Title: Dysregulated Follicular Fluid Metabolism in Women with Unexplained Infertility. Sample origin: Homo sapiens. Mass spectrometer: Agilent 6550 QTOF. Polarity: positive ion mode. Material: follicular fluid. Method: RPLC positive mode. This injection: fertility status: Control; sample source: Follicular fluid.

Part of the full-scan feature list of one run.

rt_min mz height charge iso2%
21.55 218.0218 5.2e2 - -
21.55 268.1522 3.5e2 - -
21.55 181.1213 3.3e2 - -
21.55 177.1261 3.0e2 - -
21.57 112.9676 4.3e2 - -
21.58 167.0698 5.2e2 - -
21.58 199.0928 4.5e2 - -
21.58 284.2641 4.2e2 - -
21.58 190.0491 3.6e2 - -
21.58 191.0799 3.3e2 - -
21.58 192.0155 3.1e2 - -
21.60 120.0905 7.1e2 - -
21.60 256.8184 5.3e2 - -
21.60 171.0580 5.2e2 - -
21.60 254.8218 5.0e2 - -
21.60 151.0377 4.2e2 - -
21.60 202.9984 3.7e2 - -
21.60 223.0928 3.4e2 - -
21.60 149.9435 2.9e2 - -
21.62 166.0852 3.9e2 - -
21.65 195.0632 5.7e2 - -
21.65 148.0398 4.9e2 - -
21.65 174.1109 4.9e2 - -
21.65 164.0516 4.5e2 - -
21.65 231.0818 3.7e2 - -
21.65 413.2628 3.1e2 - -
21.65 136.9648 3.1e2 - -
21.69 215.0875 4.6e2 - -
21.69 133.0648 4.1e2 - -
21.69 192.0289 3.8e2 - -
21.69 143.1061 2.9e2 - -
21.71 149.0584 9.1e2 - -
21.71 149.0684 8.9e2 - -
21.71 201.0742 6.7e2 - -
21.71 240.0830 6.5e2 - -
21.71 162.0526 5.5e2 - -
21.71 237.1467 5.0e2 - -
21.71 139.9864 4.6e2 - -
21.71 193.0833 4.3e2 - -
21.71 155.1066 3.6e2 - -
21.71 102.9477 3.5e2 - -
21.72 103.0537 7.5e2 - -
21.72 196.8629 3.7e2 - -
21.74 165.0522 6.2e2 - -
21.74 310.0748 5.2e2 - -
21.74 165.0642 5.1e2 - -
21.74 200.0007 4.1e2 - -
21.74 161.0687 3.8e2 - -
21.74 134.8857 3.8e2 - -
21.76 189.9705 4.7e2 - -
21.76 209.1150 4.6e2 - -
21.76 130.0850 4.3e2 - -
21.76 112.9760 3.8e2 - -
21.76 169.1211 3.1e2 - -
21.77 181.0621 7.0e2 - -
21.77 146.9938 4.9e2 - -
21.77 151.0386 4.8e2 - -
21.77 202.1785 4.4e2 - -
21.77 145.1014 4.1e2 - -
21.77 193.0476 3.7e2 - -
21.77 279.2307 3.6e2 - -
21.77 205.0829 3.0e2 - -
21.77 160.0029 2.8e2 - -
21.79 120.0481 7.6e2 - -
21.79 542.5899 3.6e2 - -
21.81 245.0987 3.5e2 - -
21.81 331.2242 3.0e2 - -
21.84 171.0606 5.8e2 - -
21.84 163.1116 4.7e2 - -
21.84 274.9809 3.3e2 - -
21.87 197.0780 5.1e2 - -
21.87 166.0855 4.5e2 - -
21.87 118.0651 4.5e2 - -
21.87 198.0928 4.2e2 - -
21.87 129.0540 3.6e2 - -
21.87 365.1030 3.4e2 - -
21.87 133.9706 3.2e2 - -
21.87 223.0926 3.2e2 - -
21.87 151.0487 3.1e2 - -
21.88 127.0364 1.4e3 - -
21.88 161.0587 7.3e2 - -
21.88 146.0914 7.1e2 - -
21.88 140.9858 4.3e2 - -
21.88 133.9764 4.0e2 - -
21.88 254.8220 3.9e2 - -
21.88 326.2926 3.7e2 - -
21.88 159.1144 3.6e2 - -
21.92 148.0422 6.2e2 - -
21.92 109.0280 5.4e2 - -
21.92 413.2626 3.2e2 - -
21.94 147.0458 1.4e3 - -
21.94 163.0724 7.9e2 - -
21.94 164.0528 3.2e2 - -
21.94 255.2292 3.0e2 - -
21.96 149.0659 1.0e3 - -
21.96 120.0522 8.1e2 - -
21.96 360.7020 5.5e2 - -
21.96 178.1217 3.3e2 - -
21.97 111.0800 3.6e3 - -
21.97 227.0768 5.0e2 - -
21.97 476.6178 3.6e2 - -
21.97 192.9290 3.1e2 - -
21.99 120.0883 7.2e2 - -
21.99 145.0672 7.2e2 - -
21.99 181.1216 5.2e2 - -
21.99 478.6146 5.2e2 - -
21.99 233.0790 4.9e2 - -
21.99 180.0647 4.8e2 - -
21.99 182.0156 4.5e2 - -
21.99 215.0874 4.0e2 - -
21.99 171.1075 3.9e2 - -
21.99 169.0494 3.3e2 - -
21.99 156.9746 3.2e2 - -
22.01 153.0568 4.6e2 - -
22.01 243.9243 4.0e2 - -
22.04 484.6311 3.8e2 - -
22.04 227.0727 3.4e2 - -
22.04 542.5908 3.4e2 - -
22.04 209.1525 3.3e2 - -
22.04 158.0205 2.6e2 - -
22.07 206.9861 4.1e2 - -
22.07 150.0557 3.0e2 - -
22.09 161.0684 3.7e2 - -
22.09 208.1325 3.7e2 - -
22.09 184.0268 3.3e2 - -
22.09 124.0772 3.2e2 - -
22.12 151.0409 5.5e2 - -
22.12 201.0994 4.5e2 - -
22.12 188.0683 3.9e2 - -
22.12 175.0748 2.8e2 - -
22.14 221.1126 3.5e2 - -
22.14 115.0378 3.1e2 - -
22.14 267.0806 3.0e2 - -
22.16 119.1049 1.6e3 - -
22.16 108.0671 1.2e3 - -
22.16 137.0416 5.0e2 - -
22.16 193.0827 4.0e2 - -
22.16 281.2463 3.9e2 - -
22.16 147.0227 3.8e2 - -
22.16 205.0839 3.7e2 - -
22.16 164.0486 3.5e2 - -
22.17 254.8216 3.8e2 - -
22.17 213.0707 3.3e2 - -
22.19 146.0600 8.9e2 - -
22.19 146.0697 7.5e2 - -
22.19 130.0853 5.2e2 - -
22.19 189.9907 4.3e2 - -
22.19 201.1243 3.0e2 - -
22.22 114.0632 8.6e2 - -
22.22 126.0549 6.7e2 - -
22.22 118.0643 4.0e2 - -
22.22 259.0571 3.7e2 - -
22.22 140.0346 3.1e2 - -
22.25 161.0953 3.6e2 - -
22.25 196.8629 3.5e2 - -
22.27 153.0556 6.3e2 - -
22.27 136.0440 4.4e2 - -
22.27 171.1113 3.1e2 - -
22.31 190.0694 5.5e2 - -
22.31 140.9863 4.3e2 - -
22.31 364.7220 3.5e2 - -
22.32 133.9273 7.2e2 - -
22.34 107.0586 1.1e3 - -
22.34 129.0680 6.1e2 - -
22.34 237.1461 4.7e2 - -
22.34 209.1523 3.1e2 - -
22.34 362.6979 2.7e2 - -
22.34 223.1313 2.7e2 - -
22.36 240.0555 3.9e2 - -
22.36 189.9700 3.0e2 - -
22.36 334.1043 2.7e2 - -
22.37 149.0653 1.1e3 - -
22.37 182.0636 4.4e2 - -
22.39 256.8186 4.8e2 - -
22.39 153.0642 3.6e2 - -
22.39 326.2920 3.2e2 - -
22.42 165.0538 6.6e2 - -
22.42 165.0649 4.5e2 - -
22.42 190.8469 4.4e2 - -
22.42 268.1524 4.2e2 - -
22.42 133.9726 4.2e2 - -
22.42 227.0768 4.0e2 - -
22.42 154.1314 3.5e2 - -
22.42 223.0594 2.9e2 - -
22.45 120.0898 8.3e2 - -
22.45 201.1002 4.3e2 - -
22.47 240.0828 4.4e2 - -
22.47 274.9815 2.9e2 - -
22.49 163.0728 7.8e2 - -
22.49 103.0535 5.3e2 - -
22.49 114.1097 4.4e2 - -
22.49 182.0160 4.3e2 - -
22.49 265.0596 4.0e2 - -
22.49 148.0441 3.8e2 - -
22.50 436.3389 5.3e2 - -
22.50 137.0378 5.1e2 - -
22.50 253.2146 4.8e2 - -
22.50 132.9013 4.0e2 - -
22.52 161.0369 6.3e2 - -
22.52 478.6135 4.0e2 - -
22.52 253.1068 3.7e2 - -
22.52 177.1259 3.2e2 - -
22.52 251.1994 3.1e2 - -
22.52 235.0705 2.6e2 - -
22.56 145.0354 7.1e2 - -
22.56 156.0309 4.2e2 - -
22.56 182.0645 3.9e2 - -
22.56 420.6565 2.8e2 - -
22.57 171.1116 4.3e2 - -
22.57 251.0895 4.2e2 - -
22.57 140.0342 4.0e2 - -
22.57 130.0856 3.8e2 - -
22.57 169.9888 3.1e2 - -
22.59 161.0678 4.2e2 - -
22.59 161.0947 3.7e2 - -
22.59 434.8550 3.6e2 - -
22.59 159.1143 3.6e2 - -
22.59 211.0211 2.8e2 - -
22.62 268.0037 3.9e2 - -
22.62 238.0557 3.7e2 - -
22.62 536.5737 3.5e2 - -
22.62 484.6323 3.4e2 - -
22.62 156.9757 3.1e2 - -
22.62 128.9988 2.9e2 - -
22.62 198.0914 2.9e2 - -
22.65 143.1062 4.7e2 - -
22.65 240.0544 4.0e2 - -
22.65 205.0842 3.9e2 - -
22.65 129.0683 3.4e2 - -
22.65 140.9859 3.2e2 - -
22.67 107.0586 1.2e3 - -
22.67 118.0646 6.1e2 - -
22.67 169.1211 3.9e2 - -
22.67 542.5895 2.6e2 - -
22.69 146.0692 5.4e2 - -
22.69 255.0457 4.7e2 - -
22.69 184.0266 4.0e2 - -
22.69 362.6982 3.0e2 - -
22.70 146.0912 4.7e2 - -
22.70 147.0239 4.3e2 - -
22.70 413.2632 3.3e2 - -
22.70 101.0786 3.0e2 - -
22.72 236.0652 4.4e2 - -
22.72 130.0856 3.0e2 - -
22.76 229.0872 5.0e2 - -
22.76 201.0998 4.7e2 - -
22.76 199.9988 4.2e2 - -
22.76 190.0702 3.7e2 - -
22.76 181.1211 3.6e2 - -
22.77 251.1990 3.6e2 - -
22.77 143.0821 2.9e2 - -
22.79 165.0638 5.6e2 - -
22.79 180.0666 5.0e2 - -
22.82 261.1289 5.6e2 - -
22.82 153.0565 4.4e2 - -
22.82 192.0163 4.3e2 - -
22.82 223.0936 2.8e2 - -
22.85 196.0728 3.9e2 - -
22.87 148.0406 5.9e2 - -
22.87 112.9684 4.0e2 - -
22.87 360.7013 3.7e2 - -
22.87 163.1122 3.5e2 - -
22.89 155.0409 4.9e2 - -
22.89 253.1075 2.9e2 - -
